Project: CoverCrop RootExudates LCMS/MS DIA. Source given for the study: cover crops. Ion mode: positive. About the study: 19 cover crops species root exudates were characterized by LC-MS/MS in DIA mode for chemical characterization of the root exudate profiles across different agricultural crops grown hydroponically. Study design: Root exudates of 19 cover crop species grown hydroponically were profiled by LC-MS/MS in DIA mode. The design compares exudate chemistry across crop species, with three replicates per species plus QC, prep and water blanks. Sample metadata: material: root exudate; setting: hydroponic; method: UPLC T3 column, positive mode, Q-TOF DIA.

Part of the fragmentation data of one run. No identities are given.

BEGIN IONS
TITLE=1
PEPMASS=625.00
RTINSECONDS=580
133.0869 62
160.0760 103
277.2179 45
282.2214 33
360.3633 54
403.2336 33
427.2095 78
432.2698 47
434.2155 60
454.2823 43
478.2423 38
493.3140 715
494.3174 187
515.3585 50
522.2678 152
523.2715 38
537.3401 999
537.5748 34
538.3433 285
539.3459 51
553.3138 63
581.3658 36
END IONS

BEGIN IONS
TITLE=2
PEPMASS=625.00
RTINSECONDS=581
133.0864 50
160.0760 74
277.2174 38
282.2218 27
403.2332 33
427.2097 37
432.2697 26
434.2151 29
454.2828 42
478.2413 26
493.3143 240
494.3173 60
515.3581 53
522.2680 110
523.2711 28
537.3403 999
537.5747 37
538.3437 302
539.3457 54
553.3140 68
581.3662 91
582.3697 26
END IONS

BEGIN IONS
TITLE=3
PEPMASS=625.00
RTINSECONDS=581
89.0601 23
133.0865 49
160.0760 65
277.2175 41
282.2224 23
301.1415 26
312.3627 29
403.2329 32
454.2820 36
476.2952 31
478.2416 31
493.3138 74
515.3580 49
522.2676 95
523.2715 24
537.3405 999
538.3433 233
539.3491 31
553.3141 62
566.2938 25
581.3660 211
582.3698 65
END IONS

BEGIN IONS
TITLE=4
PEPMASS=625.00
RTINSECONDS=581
133.0867 66
160.0761 82
277.2172 50
312.3633 81
383.2045 69
403.2333 34
454.2826 40
476.2953 50
478.2413 58
515.3588 53
522.2676 115
537.3401 999
537.5746 36
538.3436 286
539.3454 52
553.3138 67
559.3842 34
566.2940 42
581.3661 560
582.3696 180
583.3726 35
597.3402 50
END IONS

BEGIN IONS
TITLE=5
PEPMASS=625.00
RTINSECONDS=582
133.0866 76
160.0759 86
277.2177 65
312.3630 129
327.1421 38
383.2043 205
384.2077 37
427.2090 40
476.2957 61
478.2419 79
498.3079 47
522.2675 110
537.3398 690
538.3432 195
553.3137 44
559.3843 59
566.2944 60
576.4114 53
581.3660 999
582.3695 318
583.3716 63
597.3393 92
END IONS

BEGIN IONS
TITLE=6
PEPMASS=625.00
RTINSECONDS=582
133.0866 78
160.0761 74
245.1082 72
277.2175 64
312.3632 117
327.1421 111
383.2049 697
384.2081 149
427.2098 48
478.2419 75
498.3082 58
520.3223 45
522.2678 59
537.3402 168
538.3431 45
559.3846 76
566.2939 58
576.4116 63
581.3664 999
582.3705 328
583.3750 53
597.3398 112
END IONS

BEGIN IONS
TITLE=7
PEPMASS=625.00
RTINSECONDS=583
133.0865 82
160.0760 72
245.1080 115
267.1208 51
277.2168 67
312.3631 88
327.1417 190
383.2049 999
384.2113 152
478.2417 72
498.3075 52
520.3222 60
537.3399 59
559.3843 63
566.2943 57
576.4111 50
581.3662 973
582.3694 304
583.3719 61
597.3392 93
603.4100 48
620.4370 69
END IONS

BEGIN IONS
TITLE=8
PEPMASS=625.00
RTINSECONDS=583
129.0187 22
133.0865 42
160.0762 36
218.0963 24
243.0923 24
245.1079 70
267.1207 46
277.2169 34
281.1364 34
312.3628 27
327.1417 134
383.2041 999
384.2086 157
385.2100 28
478.2416 30
520.3216 26
566.2941 25
581.3662 303
582.3697 96
597.3395 31
603.4105 33
620.4376 47
END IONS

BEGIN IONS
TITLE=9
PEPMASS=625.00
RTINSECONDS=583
129.0184 16
133.0865 23
160.0762 20
177.1127 11
218.0962 12
243.0924 12
245.1082 37
267.1209 38
277.2174 19
281.1365 27
327.1418 103
328.1450 16
383.2044 999
384.2076 182
385.2137 21
478.2409 12
542.3345 11
566.2940 13
581.3662 86
582.3695 26
603.4102 21
620.4371 28
END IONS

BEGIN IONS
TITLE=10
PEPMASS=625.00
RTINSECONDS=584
129.0188 13
133.0865 15
160.0761 13
245.1084 19
267.1211 35
277.2172 11
281.1361 22
327.1419 84
328.1453 12
383.2047 999
384.2086 186
385.2126 18
581.3660 23
603.4109 11
620.4384 16
END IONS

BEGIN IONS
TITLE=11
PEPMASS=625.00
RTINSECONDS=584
129.0186 10
133.0865 11
267.1209 32
281.1363 20
327.1418 72
328.1452 11
383.2043 999
384.2080 179
385.2114 24
END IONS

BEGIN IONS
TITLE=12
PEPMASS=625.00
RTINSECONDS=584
267.1209 29
281.1364 17
327.1419 61
383.2042 999
383.4031 10
384.2082 182
385.2079 20
END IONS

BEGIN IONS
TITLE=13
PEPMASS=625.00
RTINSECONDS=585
133.0864 11
267.1206 25
281.1362 16
327.1415 57
383.2041 999
384.2074 170
385.2107 20
END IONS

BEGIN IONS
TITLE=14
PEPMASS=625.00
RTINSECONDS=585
129.0187 10
133.0866 15
160.0762 12
267.1211 21
277.2167 10
281.1361 13
327.1418 48
383.2042 999
384.2083 170
385.2119 23
522.2676 11
END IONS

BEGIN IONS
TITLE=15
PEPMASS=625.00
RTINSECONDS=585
129.0188 12
133.0864 22
160.0760 18
177.1125 12
228.2330 15
267.1209 20
277.2171 15
281.1361 12
327.1419 42
383.2036 999
384.2074 175
385.2123 20
522.2676 16
END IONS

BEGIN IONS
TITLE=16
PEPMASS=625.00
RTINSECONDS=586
89.0599 34
129.0182 23
133.0864 91
160.0761 77
177.1123 50
228.2328 63
256.1018 38
257.1073 50
267.1207 40
277.2169 61
281.1364 24
282.2220 39
321.2423 25
327.1420 84
383.2049 999
383.4025 42
384.2076 219
385.2106 30
522.2675 77
566.2941 29
608.3733 31
610.3209 22
END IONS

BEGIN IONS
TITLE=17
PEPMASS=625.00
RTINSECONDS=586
89.0600 72
131.0711 43
133.0865 199
160.0761 188
177.1132 111
201.0483 41
221.1371 46
228.2330 106
256.1010 90
257.1074 123
268.2062 49
277.2171 126
282.2224 85
294.2228 40
321.2423 50
327.1417 67
383.2045 999
384.2081 181
412.2445 51
522.2681 162
566.2937 100
608.3745 43
END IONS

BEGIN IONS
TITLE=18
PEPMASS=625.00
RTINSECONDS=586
89.0600 219
133.0866 558
160.0761 631
177.1125 327
221.1313 193
228.2329 190
256.1011 264
257.1075 365
268.2069 185
270.2225 129
277.2171 343
282.2223 283
321.2418 138
383.2044 999
384.2075 176
412.2436 268
434.2560 271
522.2679 371
566.2944 382
END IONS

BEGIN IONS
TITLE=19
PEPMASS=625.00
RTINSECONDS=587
89.0599 279
133.0866 845
160.0761 999
177.1125 433
201.0474 187
256.1010 350
257.1069 451
268.2065 313
277.2173 486
282.2222 444
314.2851 202
321.2425 219
383.2050 591
412.2433 508
412.7451 238
434.2565 845
434.7578 388
456.2700 361
522.2676 405
537.3043 226
566.2948 711
567.2978 211
END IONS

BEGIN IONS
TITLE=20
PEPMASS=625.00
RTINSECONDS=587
89.0602 221
133.0865 611
160.0760 996
177.1124 329
256.1003 225
257.1073 316
268.2059 367
277.2179 360
279.0944 199
282.2221 367
284.2369 171
383.2044 290
412.2432 368
434.2556 999
434.7574 461
456.2689 637
456.7706 293
522.2675 225
537.3063 238
566.2935 585
567.2966 175
610.3201 174
END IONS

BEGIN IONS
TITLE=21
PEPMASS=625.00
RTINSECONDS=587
89.0603 153
133.0865 416
160.0763 999
177.1131 224
256.0999 166
257.1084 237
268.2068 312
277.2176 234
282.2221 304
372.1505 150
383.2041 164
412.2432 221
434.2560 884
434.7574 395
456.2691 889
456.7715 396
478.2815 340
478.7844 155
522.2685 162
537.3082 180
566.2946 442
610.3212 185
END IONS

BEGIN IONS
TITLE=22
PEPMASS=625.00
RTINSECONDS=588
133.0869 265
160.0761 999
177.1126 126
256.1006 145
257.1071 157
268.2066 236
277.2176 138
282.2223 203
371.1435 223
372.1499 259
434.2566 511
434.7585 228
456.2700 786
456.7717 392
457.2719 122
478.2796 485
478.7849 222
500.2970 134
537.3107 121
566.2945 307
581.3322 175
610.3209 165
END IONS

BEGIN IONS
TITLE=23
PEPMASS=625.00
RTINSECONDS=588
117.0582 110
133.0868 158
145.0527 122
160.0762 999
161.0795 110
256.1001 108
257.1075 134
268.2068 185
282.2228 150
356.1653 138
371.1434 283
372.1495 338
434.2559 242
434.7579 117
456.2693 622
456.7716 290
478.2793 567
478.7846 262
500.2953 208
566.2951 186
581.3326 190
610.3203 140
END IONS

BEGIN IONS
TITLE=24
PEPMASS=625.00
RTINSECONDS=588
117.0581 112
133.0870 126
145.0526 112
160.0761 999
161.0794 110
257.1073 122
268.2069 153
282.2225 118
356.1647 149
371.1429 320
372.1489 393
434.2565 122
456.2690 399
456.7712 214
461.1439 142
478.2807 568
478.7846 286
500.2955 313
500.7975 163
566.2961 120
581.3325 184
610.3203 108
END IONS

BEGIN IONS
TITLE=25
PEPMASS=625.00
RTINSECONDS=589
117.0577 105
130.0655 116
133.0863 104
145.0528 121
160.0760 999
161.0796 116
257.1079 132
268.2063 138
282.2221 130
356.1641 142
371.1429 347
372.1489 423
456.2694 278
456.7708 129
461.1436 229
478.2808 569
478.7841 279
500.2958 464
500.7978 220
522.3080 214
581.3347 213
610.3201 122
END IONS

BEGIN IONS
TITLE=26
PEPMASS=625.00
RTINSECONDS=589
130.0653 125
133.0867 129
145.0534 114
160.0761 999
256.1002 130
257.1074 162
268.2067 136
282.2224 137
356.1649 121
371.1434 351
372.1492 421
456.2695 182
461.1442 330
478.2813 512
478.7847 251
500.2959 628
500.7974 295
522.3069 400
522.8109 205
544.3206 140
581.3357 204
610.3204 136
END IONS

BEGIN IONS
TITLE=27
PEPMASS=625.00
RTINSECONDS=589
130.0657 138
133.0870 159
160.0761 999
256.1002 162
257.1068 200
268.2068 144
282.2219 200
371.1443 315
372.1489 332
411.0947 189
461.1439 365
478.2819 359
478.7852 176
500.2964 639
500.7989 335
522.3082 635
522.8109 316
544.3214 321
544.8240 183
566.3313 177
581.3337 155
610.3217 158
END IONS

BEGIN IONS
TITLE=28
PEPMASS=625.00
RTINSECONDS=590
133.0869 176
160.0761 999
201.0475 198
256.1007 219
257.1071 258
278.2480 168
279.0940 187
282.2219 277
314.2854 169
371.1441 198
372.1495 237
411.0943 308
461.1431 297
478.2814 224
500.2954 540
500.7971 251
515.2612 187
522.3044 737
522.8101 337
544.3207 483
544.8239 260
566.3335 296
END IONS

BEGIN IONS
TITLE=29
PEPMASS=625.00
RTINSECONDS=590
133.0870 186
160.0763 999
201.0474 250
256.1010 255
257.1076 335
278.2484 202
279.0949 231
282.2227 302
314.2850 189
372.1493 176
382.2473 191
411.0946 388
461.1439 171
500.2971 289
515.2614 193
522.2640 210
522.3006 671
522.8100 236
544.3214 471
544.8237 272
566.3311 359
566.8368 182
END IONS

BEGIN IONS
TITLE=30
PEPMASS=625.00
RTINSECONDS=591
133.0880 204
160.0760 999
172.1704 334
201.0475 224
256.1005 298
257.1077 373
278.2486 206
279.0945 220
282.2220 299
294.2222 188
302.2848 193
314.2841 198
372.1509 190
373.1569 233
382.2464 182
411.0945 338
522.2751 589
544.3215 368
544.8229 196
566.3329 360
566.8377 196
588.3485 238
END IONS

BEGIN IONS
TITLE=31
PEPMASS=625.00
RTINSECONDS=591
133.0868 169
160.0761 999
172.1704 434
201.0475 216
250.1600 174
256.0999 307
257.1073 345
278.2485 198
279.0947 221
282.2219 268
294.2224 186
302.2852 175
314.2852 188
372.1502 213
373.1569 270
382.2474 160
411.0939 322
522.2715 486
544.3211 199
566.3336 251
588.3469 220
610.3579 211
END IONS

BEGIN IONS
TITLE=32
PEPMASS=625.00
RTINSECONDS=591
133.0863 164
160.0761 999
172.1702 452
201.0479 250
250.1595 157
256.1000 273
257.1069 355
278.2470 216
279.0943 243
282.2221 279
284.2372 158
294.2219 194
302.2855 168
314.2841 173
316.3005 170
372.1512 210
373.1575 274
411.0948 234
522.2693 328
566.3345 165
588.3470 163
610.3597 196
END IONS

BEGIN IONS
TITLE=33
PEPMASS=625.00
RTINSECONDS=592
133.0881 188
160.0760 999
172.1695 301
201.0470 232
250.1604 154
256.0999 250
257.1071 336
268.2062 149
277.2172 152
278.2472 211
279.0943 246
282.2214 255
284.2371 173
294.2223 191
314.2845 186
316.2998 196
326.2852 147
372.1510 151
373.1576 209
411.0950 190
522.2679 177
610.3602 157
END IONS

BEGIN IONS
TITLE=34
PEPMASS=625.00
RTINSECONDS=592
130.0654 148
133.0862 173
160.0761 999
172.1703 181
201.0470 206
250.1596 146
256.1007 230
257.1076 288
268.2063 161
270.2226 129
276.2334 135
277.2180 133
278.2480 210
279.0938 223
282.2221 240
284.2371 184
294.2223 191
314.2852 175
316.3002 182
326.2850 135
328.3012 146
566.2946 200
END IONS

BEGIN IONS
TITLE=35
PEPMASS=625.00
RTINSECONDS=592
130.0655 145
133.0866 172
160.0761 999
201.0475 253
243.0919 140
256.0998 213
257.1070 282
268.2063 168
270.2221 136
276.2334 132
278.2477 216
279.0940 233
280.2059 140
282.2223 269
284.2370 177
290.2493 129
294.2222 194
314.2848 165
316.3002 223
326.2857 141
328.2999 134
566.2941 248
END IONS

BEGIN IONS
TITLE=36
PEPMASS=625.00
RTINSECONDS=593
130.0656 147
133.0868 165
160.0762 999
201.0469 222
243.0923 157
256.0996 204
257.1075 278
268.2068 156
270.2222 131
276.2326 125
278.2482 199
279.0950 230
280.2071 171
282.2215 249
284.2358 160
290.2482 128
294.2221 155
314.2847 172
316.3008 216
326.2848 137
429.2828 165
566.2943 254
END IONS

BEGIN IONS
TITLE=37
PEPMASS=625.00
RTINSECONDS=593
117.0587 117
130.0649 135
133.0865 162
160.0761 999
201.0471 197
243.0916 140
256.1010 222
257.1081 290
268.2065 156
270.2221 133
277.2171 112
278.2481 221
279.0947 210
280.2071 158
282.2222 269
284.2384 156
294.2226 142
314.2842 160
316.2999 182
328.3004 117
429.2827 197
566.2934 199
END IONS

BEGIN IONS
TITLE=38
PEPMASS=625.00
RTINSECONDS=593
130.0656 167
133.0866 170
160.0761 999
201.0468 200
243.0932 144
256.1010 230
257.1074 311
268.2067 157
277.2170 117
278.2482 203
279.0935 204
280.2061 154
282.2216 266
284.2375 165
290.2486 117
294.2224 126
296.2379 123
314.2851 170
316.3003 169
328.3012 143
429.2826 185
461.1442 135
END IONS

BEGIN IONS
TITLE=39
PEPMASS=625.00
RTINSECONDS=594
130.0657 153
133.0871 178
160.0762 999
201.0478 208
243.0933 142
256.1008 233
257.1071 319
268.2060 136
278.2484 227
279.0948 187
280.2065 164
282.2227 262
284.2374 201
290.2484 126
294.2231 139
314.2854 186
316.3007 147
429.2848 138
434.2417 142
456.2520 132
461.1447 167
610.3196 122
END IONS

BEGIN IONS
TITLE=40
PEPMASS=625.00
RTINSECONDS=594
130.0653 146
133.0878 165
160.0760 999
201.0472 203
243.0939 137
256.1005 228
257.1075 313
268.2070 167
278.2484 231
279.0941 215
280.2072 153
282.2222 272
284.2375 235
290.2484 134
314.2855 169
327.2503 147
434.2401 135
456.2534 230
461.1435 219
478.2637 250
603.4088 144
610.3218 126
END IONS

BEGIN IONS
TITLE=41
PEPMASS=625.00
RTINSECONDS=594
133.0871 177
160.0760 999
201.0468 236
228.2330 152
256.1005 203
257.1071 310
268.2071 176
278.2483 271
279.0941 224
280.2071 153
282.2216 275
284.2378 244
314.2842 193
327.2513 284
328.3019 144
399.2721 206
456.2518 291
456.7546 144
461.1434 261
478.2626 364
500.2775 184
603.4083 200
END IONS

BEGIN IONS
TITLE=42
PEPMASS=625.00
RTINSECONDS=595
133.0868 177
160.0760 999
201.0474 223
228.2330 352
256.1011 219
257.1076 314
268.2057 210
278.2481 265
279.0937 214
282.2221 277
284.2373 242
314.2849 183
324.3271 237
327.2512 495
399.2716 364
456.2508 297
461.1425 298
478.2626 442
478.7679 203
500.2770 330
522.2897 212
603.4067 234
END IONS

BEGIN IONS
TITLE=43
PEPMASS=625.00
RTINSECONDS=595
160.0760 999
201.0475 232
228.2327 536
256.1013 221
257.1076 318
268.2067 247
278.2483 266
279.0946 218
282.2224 255
284.2369 224
314.2849 198
324.3261 658
327.2506 748
399.2722 437
456.2518 249
461.1439 250
478.2632 471
478.7674 227
500.2774 483
500.7800 242
522.2910 334
603.4077 284
END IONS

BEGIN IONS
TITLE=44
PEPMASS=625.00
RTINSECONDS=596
160.0760 937
201.0473 189
228.2327 603
256.0999 206
257.1071 293
268.2061 280
278.2476 245
279.0941 200
282.2219 215
284.2372 177
324.3263 999
325.3302 213
327.2505 792
399.2715 368
461.1443 177
478.2644 353
500.2775 502
500.7794 247
522.2896 462
522.7924 204
544.3017 268
603.4066 296
END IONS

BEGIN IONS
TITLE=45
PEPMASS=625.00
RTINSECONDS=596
160.0758 767
201.0468 181
228.2326 454
256.1007 172
257.1070 243
268.2057 310
278.2482 195
279.0938 161
282.2217 153
324.3263 999
325.3294 201
327.2511 594
399.2711 195
478.2649 224
500.2764 360
500.7784 181
522.2886 437
522.7922 230
544.3024 310
544.8052 171
566.3154 180
603.4069 286
END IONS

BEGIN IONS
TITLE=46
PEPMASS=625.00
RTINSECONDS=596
160.0760 856
201.0473 189
228.2323 361
256.0999 184
257.1071 245
268.2062 413
278.2474 199
279.0941 178
282.2218 141
319.2242 140
324.3265 999
325.3294 205
327.2505 500
443.2990 138
500.2766 265
522.2879 420
522.7926 182
544.3022 348
544.8052 183
566.3173 243
588.3280 139
603.4072 327
END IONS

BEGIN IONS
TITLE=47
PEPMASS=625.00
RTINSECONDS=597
133.0871 160
160.0761 999
201.0470 214
228.2330 232
256.0992 199
257.1069 297
268.2065 602
278.2480 239
279.0940 211
290.2485 165
319.2240 181
324.3265 847
327.2507 387
443.2982 317
500.2770 162
522.2874 370
544.3029 361
544.8058 205
566.3152 338
566.8186 185
588.3293 207
603.4069 416
END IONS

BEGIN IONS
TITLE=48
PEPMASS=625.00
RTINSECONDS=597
105.0701 144
160.0761 999
201.0473 168
243.0929 150
256.0995 233
257.1072 329
268.2061 676
278.2476 253
279.0941 200
282.2227 163
290.2474 146
319.2237 174
324.3266 510
327.2499 225
371.2769 242
443.2983 494
522.2858 225
544.3035 267
566.3167 256
566.8198 155
588.3289 212
603.4066 451
END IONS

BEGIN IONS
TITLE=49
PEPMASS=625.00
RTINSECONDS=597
105.0701 176
130.0655 149
133.0865 149
160.0759 999
201.0472 171
243.0930 153
256.1003 267
257.1069 366
268.2068 783
269.2086 141
278.2472 226
279.0952 195
282.2219 182
290.2480 149
319.2245 189
324.3259 295
327.2505 184
371.2769 482
443.2977 610
566.3156 215
588.3299 206
603.4072 483
END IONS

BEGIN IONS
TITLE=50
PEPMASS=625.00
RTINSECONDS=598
105.0704 193
130.0652 147
133.0876 157
160.0761 999
201.0468 216
256.0998 307
257.1071 434
268.2064 804
278.2483 277
279.0942 214
282.2216 192
290.2484 161
316.3000 160
319.2244 160
324.3264 242
327.2514 184
328.3007 146
371.2766 996
372.2805 174
443.2976 643
603.4068 538
604.4095 163
END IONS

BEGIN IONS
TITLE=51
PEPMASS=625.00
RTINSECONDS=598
105.0699 115
130.0660 106
133.0869 115
160.0762 641
201.0473 140
256.1003 191
257.1068 242
268.2067 478
278.2484 170
279.0941 141
282.2226 141
290.2481 119
316.2999 108
324.3263 205
339.1588 126
371.2773 999
372.2805 187
389.2291 111
443.2976 305
487.3249 201
603.4080 346
604.4125 103
END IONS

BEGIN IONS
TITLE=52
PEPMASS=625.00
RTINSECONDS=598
105.0701 104
130.0646 73
133.0864 81
160.0759 503
201.0475 128
256.0999 130
257.1067 178
268.2060 290
278.2481 145
279.0934 103
282.2222 108
290.2475 89
324.3261 305
328.3009 76
339.1583 161
371.2768 999
372.2809 208
389.2303 124
443.2981 135
487.3235 277
603.4069 270
604.4098 77
END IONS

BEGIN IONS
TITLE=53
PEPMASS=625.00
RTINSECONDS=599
105.0706 108
160.0762 470
201.0467 124
256.1007 114
257.1075 155
268.2067 218
278.2483 145
279.0947 116
282.2217 96
290.2490 88
324.3266 474
325.3298 102
339.1581 194
371.2771 999
372.2807 194
389.2305 130
415.3033 89
433.2571 89
487.3248 381
529.3649 90
531.3497 98
603.4072 225
END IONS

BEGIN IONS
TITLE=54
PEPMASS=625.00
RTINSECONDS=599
105.0701 125
160.0759 566
201.0470 139
227.2008 124
256.0998 122
257.1071 180
268.2062 171
278.2485 165
279.0941 136
324.3263 779
325.3297 160
339.1582 285
371.2769 999
372.2807 190
389.2307 183
415.3032 185
487.3240 498
488.3285 112
507.3836 119
529.3640 155
531.3505 275
603.4076 246
END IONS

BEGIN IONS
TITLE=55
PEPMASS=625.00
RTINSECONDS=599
105.0705 238
160.0760 735
201.0469 197
227.2011 260
256.1004 189
257.1070 240
268.2065 179
278.2485 231
279.0938 223
324.3265 999
325.3294 212
339.1580 444
371.1613 177
371.2769 920
389.2306 283
415.3032 516
433.2561 173
487.3241 611
507.3829 177
529.3638 177
531.3502 668
603.4075 286
END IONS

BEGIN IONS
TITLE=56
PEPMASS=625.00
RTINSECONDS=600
105.0700 279
160.0760 750
201.0467 188
227.2012 381
256.1007 186
257.1072 233
278.2480 228
324.3266 704
339.1584 438
371.1618 222
371.2773 516
389.2307 293
415.3031 901
416.3069 189
433.2564 179
487.3240 364
526.2823 192
531.3508 999
532.3538 233
548.2964 174
575.3763 242
603.4072 234
END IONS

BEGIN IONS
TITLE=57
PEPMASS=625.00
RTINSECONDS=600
105.0702 231
160.0758 522
201.0474 122
227.2011 314
257.1072 159
278.2479 158
324.3264 275
339.1581 285
371.1608 181
371.2769 193
389.2302 191
415.3033 999
416.3067 213
433.2563 126
487.3245 124
526.2826 161
531.3507 793
532.3530 198
548.2951 173
570.3074 155
575.3765 390
603.4072 125
END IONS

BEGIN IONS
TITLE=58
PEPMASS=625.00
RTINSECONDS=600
105.0705 208
160.0764 386
201.0471 108
227.2009 315
257.1072 118
278.2486 118
339.1584 194
371.1616 160
389.2297 129
415.3034 999
416.3063 203
433.2570 121
526.2827 112
531.3508 546
532.3545 136
548.2961 147
570.3081 148
575.3771 556
576.3802 160
592.3218 125
614.3341 104
619.4029 129
END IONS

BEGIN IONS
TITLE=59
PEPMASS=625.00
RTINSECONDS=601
89.0602 103
105.0704 283
160.0761 346
227.2016 330
257.1071 98
278.2491 104
339.1595 143
371.1624 162
389.2305 94
415.3044 999
416.3074 204
433.2580 131
459.3312 105
531.3524 364
548.2978 142
570.3102 142
575.3788 667
576.3826 183
592.3237 141
592.8251 94
614.3362 127
619.4044 249
END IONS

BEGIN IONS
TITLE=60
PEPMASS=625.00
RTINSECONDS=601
105.0703 216
133.0868 101
160.0761 416
227.2010 520
257.1073 116
278.2486 113
339.1576 164
371.1621 241
415.3032 999
416.3069 224
433.2565 231
459.3292 263
477.2829 111
531.3505 271
548.2960 121
570.3081 149
575.3768 990
576.3801 278
592.3228 176
614.3348 172
619.4028 643
620.4066 202
END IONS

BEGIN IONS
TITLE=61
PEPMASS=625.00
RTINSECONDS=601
105.0702 177
160.0762 399
201.0468 108
227.2011 622
257.1076 111
278.2483 121
279.0943 111
339.1581 133
371.1629 261
415.3033 713
416.3067 139
433.2561 315
459.3297 513
460.3336 120
477.2829 129
531.3501 122
575.3771 880
576.3801 252
592.3241 132
614.3341 134
619.4030 999
620.4064 321
END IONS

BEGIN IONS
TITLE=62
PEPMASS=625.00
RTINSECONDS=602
105.0706 94
133.0874 82
135.0814 96
160.0761 300
201.0469 80
227.2012 567
257.1070 88
278.2488 103
279.0942 88
317.0616 84
339.1588 78
371.1627 231
415.3030 323
429.3189 93
433.2567 304
459.3292 619
460.3333 133
477.2819 112
575.3773 483
576.3804 139
619.4032 999
620.4061 298
END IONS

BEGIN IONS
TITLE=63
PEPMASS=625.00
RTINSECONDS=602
133.0862 83
135.0811 96
160.0760 324
227.2011 638
228.2046 96
257.1076 97
278.2482 94
279.0943 82
290.2498 84
317.0623 157
371.1625 230
415.3034 187
429.3187 100
433.2570 373
434.2599 88
459.3295 817
460.3329 189
477.2827 134
503.3557 86
575.3774 283
619.4033 999
620.4075 307
END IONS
